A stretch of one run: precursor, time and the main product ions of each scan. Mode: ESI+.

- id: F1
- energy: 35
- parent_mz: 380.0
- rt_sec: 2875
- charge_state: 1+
#peak_mz height
312.0 9999

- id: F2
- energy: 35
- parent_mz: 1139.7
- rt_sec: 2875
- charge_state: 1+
#peak_mz height
1010.6 480
1053.7 236
1081.6 9999
1082.7 218
1111.6 397
1121.6 4062

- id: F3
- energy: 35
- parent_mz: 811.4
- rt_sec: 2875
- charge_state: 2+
#peak_mz height
308.2 312
439.2 238
456.3 239
538.4 271
666.1 1255
666.9 248
679.9 2898
680.6 3071
722.7 1382
727.7 499
736.6 9999
737.5 2280
788.1 1882
789.1 604
793.1 542
793.8 409
801.7 590
994.5 420
995.5 240
1065.5 718
1066.5 391
1164.6 1540
1165.6 909
1166.6 410
1221.5 603
1222.6 507

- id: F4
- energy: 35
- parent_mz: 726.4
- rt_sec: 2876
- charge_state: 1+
#peak_mz height
247.3 272
251.1 299
435.3 305
469.3 202
480.7 461
497.8 340
514.4 237
517.2 290
526.0 436
529.6 436
576.5 272
585.1 671
608.3 992
609.4 9999
610.5 1115
627.5 3508
628.4 637
651.1 223
665.7 209
671.4 558
692.5 250
707.4 1452
708.3 820
726.4 221

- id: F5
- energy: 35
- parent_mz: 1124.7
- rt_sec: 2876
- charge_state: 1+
#peak_mz height
994.6 726
995.7 532
1037.7 330
1038.7 328
1065.7 9999
1066.6 7944
1095.7 362
1096.6 289
1105.7 2236
1106.7 2116

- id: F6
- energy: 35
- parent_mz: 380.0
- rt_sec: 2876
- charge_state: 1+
#peak_mz height
311.9 9999

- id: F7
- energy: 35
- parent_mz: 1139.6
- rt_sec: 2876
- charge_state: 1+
#peak_mz height
1010.5 478
1053.7 281
1081.0 900
1081.7 9999
1082.6 268
1111.6 310
1121.1 328
1121.7 3925

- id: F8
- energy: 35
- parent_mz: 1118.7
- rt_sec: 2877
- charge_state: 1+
#peak_mz height
477.2 1118
540.5 624
554.4 954
600.5 1175
620.4 2348
623.1 845
637.4 743
650.6 1701
654.6 2160
675.6 1175
715.2 717
722.3 2394
747.4 929
763.2 1175
763.9 709
768.6 1562
795.4 2284
834.6 1672
852.6 2153
863.3 928
876.2 612
892.5 1301
895.6 612
896.8 898
901.9 723
906.4 778
918.7 3554
934.8 928
962.5 6078
989.7 2688
1008.3 3996
1043.8 1093
1057.5 1744
1090.5 1361
1091.7 9999
1101.3 1351

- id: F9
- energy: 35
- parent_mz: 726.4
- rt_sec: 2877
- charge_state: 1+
#peak_mz height
271.2 364
329.3 419
371.4 395
437.5 231
463.3 828
488.4 223
510.6 457
515.9 1351
540.2 580
554.5 1268
557.6 424
565.4 301
585.6 773
592.6 442
608.3 7821
609.4 9999
613.3 996
625.5 200
627.5 1709
628.3 292
639.3 307
652.2 257
675.2 393
676.4 700
690.4 592
697.5 412
707.4 2247
708.2 457

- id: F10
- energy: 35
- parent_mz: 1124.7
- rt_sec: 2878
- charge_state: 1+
#peak_mz height
863.5 231
994.6 571
995.7 788
1037.6 236
1038.6 399
1065.8 7987
1066.7 9999
1067.6 211
1095.6 226
1096.7 366
1105.6 1601
1106.6 2885

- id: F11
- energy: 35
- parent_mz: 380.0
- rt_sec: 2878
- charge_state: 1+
#peak_mz height
311.9 9999

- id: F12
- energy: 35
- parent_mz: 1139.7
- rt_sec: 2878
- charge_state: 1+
#peak_mz height
1010.7 387
1053.6 244
1081.6 9999
1111.6 304
1121.6 3872

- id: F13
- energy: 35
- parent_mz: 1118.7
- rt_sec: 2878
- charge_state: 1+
#peak_mz height
393.3 1855
451.4 995
457.3 1476
485.1 715
586.8 826
588.3 1159
654.7 623
672.5 1952
705.6 756
707.7 750
722.6 684
726.5 896
734.8 744
763.6 1075
781.3 1094
816.8 647
828.6 856
863.6 1034
877.8 974
880.7 1878
882.5 856
896.5 1200
910.4 1197
914.8 1730
949.3 868
962.8 631
964.4 1075
977.7 637
1008.8 1450
1024.1 1333
1074.8 2881
1075.9 1772
1088.6 796
1090.3 2016
1091.6 9999
1100.9 685

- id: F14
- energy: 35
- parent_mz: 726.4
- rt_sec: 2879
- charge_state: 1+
#peak_mz height
205.0 327
225.3 1318
232.3 399
257.1 1075
259.3 655
291.1 442
329.3 1538
341.9 588
368.6 1446
391.4 686
405.4 1021
442.6 1172
445.4 762
465.5 865
485.5 512
515.1 386
564.7 511
584.4 630
585.4 983
593.7 1081
596.2 898
608.4 2861
609.4 9999
613.4 2331
623.3 1153
627.4 7231
628.4 2206
655.3 632
667.6 371
668.5 559
676.0 513
690.5 400
694.4 752
699.3 472
707.5 3906
708.4 758

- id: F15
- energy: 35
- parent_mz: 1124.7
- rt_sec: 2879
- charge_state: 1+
#peak_mz height
863.4 272
864.6 226
994.6 693
995.7 693
1037.7 282
1038.6 426
1065.6 8656
1066.6 9999
1095.6 309
1096.6 318
1105.7 2114
1106.6 2435

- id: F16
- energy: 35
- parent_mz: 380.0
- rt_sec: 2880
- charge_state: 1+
#peak_mz height
311.9 9999

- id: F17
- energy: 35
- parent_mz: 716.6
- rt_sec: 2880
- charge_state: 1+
#peak_mz height
267.4 546
281.2 1143
297.1 1937
341.2 440
349.2 765
355.2 519
370.8 778
404.5 492
423.5 369
428.9 3139
459.2 443
464.8 1764
466.0 748
477.4 417
478.1 1431
491.4 943
492.4 7255
493.2 627
505.3 859
518.9 515
536.5 2143
542.6 886
554.5 9525
573.2 1330
575.5 9999
605.4 983
617.6 837
655.5 485
656.8 751
670.3 1185
673.5 650
680.1 288
684.1 619
687.5 315
698.2 1440
699.3 770

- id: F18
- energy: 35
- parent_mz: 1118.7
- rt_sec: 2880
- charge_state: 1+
#peak_mz height
476.0 764
491.5 1880
564.3 1462
588.5 1521
599.9 603
602.5 766
609.5 710
652.0 1139
718.2 2021
736.6 4006
751.4 969
763.7 939
781.3 825
793.3 1195
797.4 1656
832.6 1714
863.3 2153
864.4 1089
876.6 2175
877.8 566
887.4 3174
907.1 2483
909.4 624
915.6 1758
918.5 1369
930.9 953
948.6 1910
1004.0 911
1008.6 5380
1012.4 659
1028.1 1337
1031.6 1032
1062.7 823
1075.5 2815
1086.7 2023
1091.6 9999

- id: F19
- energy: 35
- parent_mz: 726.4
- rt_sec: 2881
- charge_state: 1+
#peak_mz height
279.0 330
329.3 211
372.2 315
512.3 229
514.3 402
582.4 337
585.6 1181
587.1 203
608.3 2593
609.3 9999
613.5 395
625.9 1139
627.3 2575
628.5 317
648.4 648
653.0 2175
657.6 381
675.3 202
689.5 373
691.6 274
707.3 2934
708.4 3283

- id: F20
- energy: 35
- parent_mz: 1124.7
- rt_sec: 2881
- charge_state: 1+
#peak_mz height
994.6 428
995.7 602
1037.7 227
1038.7 402
1065.6 6991
1066.6 9999
1067.6 265
1095.6 285
1096.7 411
1105.6 1579
1106.7 3081

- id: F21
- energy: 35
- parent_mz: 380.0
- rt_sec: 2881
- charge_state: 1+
#peak_mz height
312.0 9999

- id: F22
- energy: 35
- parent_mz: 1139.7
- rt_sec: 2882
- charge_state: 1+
#peak_mz height
1010.6 341
1053.7 274
1081.6 9999
1082.5 292
1121.6 4074
1122.5 201

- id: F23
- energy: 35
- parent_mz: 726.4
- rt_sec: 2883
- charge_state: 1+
#peak_mz height
210.1 942
254.1 528
300.3 846
315.3 464
375.4 1064
376.1 776
377.3 348
445.4 1003
460.9 421
465.4 358
496.4 1001
498.5 405
499.1 609
513.5 555
514.3 381
515.4 750
519.5 497
525.5 944
537.2 398
541.4 1675
545.3 370
554.6 3047
585.0 602
595.3 1149
601.7 440
608.2 5117
609.3 9999
613.4 3418
625.2 1198
627.5 1633
628.5 579
673.2 452
681.1 862
694.6 485
707.5 2470
708.4 848

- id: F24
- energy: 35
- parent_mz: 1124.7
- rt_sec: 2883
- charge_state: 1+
#peak_mz height
863.5 253
994.6 714
995.6 755
1037.6 250
1038.6 419
1065.6 8749
1066.6 9999
1095.6 298
1096.7 373
1105.7 2063
1106.7 2617

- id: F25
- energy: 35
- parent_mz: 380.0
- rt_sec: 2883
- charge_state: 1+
#peak_mz height
312.0 9999

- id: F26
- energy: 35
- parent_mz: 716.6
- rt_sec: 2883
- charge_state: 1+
#peak_mz height
355.0 610
363.2 245
370.8 759
390.2 246
395.1 305
429.0 513
432.1 344
441.6 251
465.1 650
466.3 1361
475.3 280
491.3 2106
492.4 4733
493.3 406
503.2 205
535.6 262
554.5 9999
573.5 317
574.5 944
575.4 2868
600.5 262
618.4 690
630.2 633
632.5 546
641.2 408
672.5 235
698.8 981

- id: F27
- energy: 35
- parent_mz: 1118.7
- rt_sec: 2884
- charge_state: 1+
#peak_mz height
431.5 657
476.5 1797
484.8 447
588.0 2092
600.6 1490
602.4 2256
708.7 1429
718.6 518
719.5 759
732.5 1071
736.4 2063
747.2 2264
797.4 690
833.3 1571
844.4 541
845.7 663
877.7 1033
907.0 1448
910.5 588
930.3 3112
960.9 705
962.9 1881
965.4 1119
980.7 1428
985.4 1916
994.7 1265
1000.7 1874
1007.5 937
1008.7 3366
1013.1 1061
1016.2 1157
1033.7 1905
1047.3 1157
1062.9 982
1091.5 9999
1101.9 1771

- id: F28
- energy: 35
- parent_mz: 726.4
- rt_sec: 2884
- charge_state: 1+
#peak_mz height
291.0 345
303.2 414
343.4 232
365.4 221
375.3 299
432.1 416
513.7 384
516.6 965
585.7 1683
591.3 300
595.5 211
598.7 337
608.2 3171
609.4 9999
610.3 470
627.3 5058
628.3 1833
629.0 503
657.6 367
677.1 461
680.3 249
690.6 882
692.6 319
698.2 665
707.5 1407
708.2 893

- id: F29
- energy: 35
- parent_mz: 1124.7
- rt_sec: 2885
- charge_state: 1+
#peak_mz height
994.6 632
995.6 669
1037.7 241
1038.7 411
1065.7 8485
1066.6 9999
1095.6 260
1096.7 325
1105.7 1909
1106.6 2469

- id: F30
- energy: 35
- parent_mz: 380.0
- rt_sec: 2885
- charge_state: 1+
#peak_mz height
312.0 9999

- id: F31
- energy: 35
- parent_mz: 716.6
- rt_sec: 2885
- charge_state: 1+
#peak_mz height
242.4 406
323.1 342
371.1 331
421.3 302
429.1 410
445.0 490
454.9 300
465.3 922
466.3 1383
491.5 3733
492.3 6025
493.3 732
503.4 727
504.5 207
536.4 471
554.4 9999
563.3 501
575.5 3139
618.5 448
657.8 492
670.7 215
697.7 237
698.4 403

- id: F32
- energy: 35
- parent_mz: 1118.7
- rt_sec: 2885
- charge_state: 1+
#peak_mz height
351.3 1715
588.4 2441
602.4 1257
606.6 2878
672.7 535
719.5 521
765.4 2307
773.8 1117
795.3 755
803.4 682
833.5 600
842.4 680
845.6 1628
849.8 1204
877.9 356
899.5 1507
909.8 1806
911.0 2163
926.8 1534
930.7 3637
948.7 1341
962.2 2912
962.8 1529
964.3 1605
978.7 1701
981.1 2242
992.5 1344
1008.8 6967
1020.4 378
1031.3 509
1050.7 1176
1074.6 1176
1075.6 1616
1089.6 2157
1091.4 9999
1099.4 433

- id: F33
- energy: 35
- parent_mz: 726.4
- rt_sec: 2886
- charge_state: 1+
#peak_mz height
227.2 516
319.3 315
321.5 354
335.3 352
392.0 397
422.7 420
443.1 360
472.9 1235
499.5 368
501.4 442
585.5 3076
588.5 222
591.5 442
608.4 5375
609.3 9999
611.7 464
614.5 235
627.4 2322
628.2 2712
632.7 953
652.4 636
665.4 844
680.5 324
689.5 521
692.3 428
707.3 2971
708.2 940
709.3 1153

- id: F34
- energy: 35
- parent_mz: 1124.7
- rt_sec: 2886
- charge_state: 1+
#peak_mz height
863.5 263
994.5 681
995.6 614
1037.7 335
1038.8 334
1065.7 9999
1066.6 8798
1095.6 363
1096.7 324
1105.6 2070
1106.6 2247

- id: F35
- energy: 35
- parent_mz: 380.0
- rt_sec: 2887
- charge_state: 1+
#peak_mz height
312.0 9999

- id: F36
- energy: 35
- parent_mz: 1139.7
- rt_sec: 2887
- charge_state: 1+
#peak_mz height
1010.6 560
1053.6 286
1081.5 9999
1082.5 240
1111.7 238
1121.6 3776

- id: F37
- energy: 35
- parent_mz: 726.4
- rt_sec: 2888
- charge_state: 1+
#peak_mz height
224.9 580
261.2 337
276.1 762
277.4 1162
287.4 336
300.5 1896
323.4 475
345.6 659
353.4 1237
411.4 309
415.6 515
418.6 446
429.2 661
461.0 459
479.2 503
497.5 329
514.5 584
515.1 661
535.3 409
554.3 1385
585.5 1953
607.3 311
608.3 3213
609.3 9999
611.6 421
613.4 1169
627.3 2807
628.5 3591
651.1 390
658.0 673
667.5 1078
668.9 335
690.6 683
693.2 980
698.6 1118
707.2 2981

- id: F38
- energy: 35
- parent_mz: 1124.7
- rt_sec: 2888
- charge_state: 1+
#peak_mz height
863.6 212
864.6 202
994.5 701
995.6 713
1037.7 344
1038.7 451
1062.8 238
1065.6 9291
1066.6 9999
1095.6 387
1096.8 358
1105.6 2204
1106.6 2452

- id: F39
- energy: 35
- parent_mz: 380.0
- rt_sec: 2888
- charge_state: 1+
#peak_mz height
311.9 9999

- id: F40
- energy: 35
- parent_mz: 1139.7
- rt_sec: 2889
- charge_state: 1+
#peak_mz height
1010.6 507
1053.5 352
1081.5 9999
1111.7 312
1121.6 3989

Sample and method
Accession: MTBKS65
